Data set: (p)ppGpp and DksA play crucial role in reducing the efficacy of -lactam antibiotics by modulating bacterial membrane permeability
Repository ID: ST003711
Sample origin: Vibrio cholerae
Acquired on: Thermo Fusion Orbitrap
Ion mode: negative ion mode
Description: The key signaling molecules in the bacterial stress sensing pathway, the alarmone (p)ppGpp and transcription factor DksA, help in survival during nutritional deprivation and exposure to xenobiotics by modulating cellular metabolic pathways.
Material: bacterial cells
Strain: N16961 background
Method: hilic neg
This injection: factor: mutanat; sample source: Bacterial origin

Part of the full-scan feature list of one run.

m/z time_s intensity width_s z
303.050 196 3.6e5 27 1
267.074 198 7.9e5 32 1
257.819 201 5.5e4 89 -
218.103 207 6.0e5 7 1
254.080 207 9.8e4 7 -
137.036 209 3.7e5 14 1
160.061 209 3.0e5 7 1
146.046 209 2.8e5 14 1
128.035 221 3.8e5 19 1
229.119 223 6.4e4 16 1
187.098 224 8.3e4 23 1
716.524 226 5.8e4 18 1
150.042 228 7.8e5 28 1
688.493 228 4.6e5 16 1
690.510 228 9.3e4 28 1
186.019 228 8.1e4 28 -
662.477 230 1.0e6 27 1
300.182 230 1.3e5 14 1
144.111 230 7.0e4 178 -
121.029 235 9.1e4 250 1
115.076 235 8.8e4 153 -
132.868 239 7.1e4 7 -
138.020 240 4.7e5 193 -
87.009 242 7.3e4 124 -
177.040 244 3.0e5 43 -
137.035 246 4.7e5 11 1
157.123 246 5.7e4 176 1
128.959 249 6.9e4 85 -
118.931 249 6.7e4 89 -
143.108 255 7.6e5 185 -
146.046 256 3.5e5 11 1
101.061 260 6.7e4 158 -
255.822 260 5.8e4 89 -
105.019 265 1.5e5 30 -
229.119 267 9.0e4 11 1
293.176 269 5.5e4 158 -
128.035 272 6.5e5 11 1
164.072 274 5.3e5 37 1
228.908 278 6.4e4 30 -
273.002 279 3.5e5 11 1
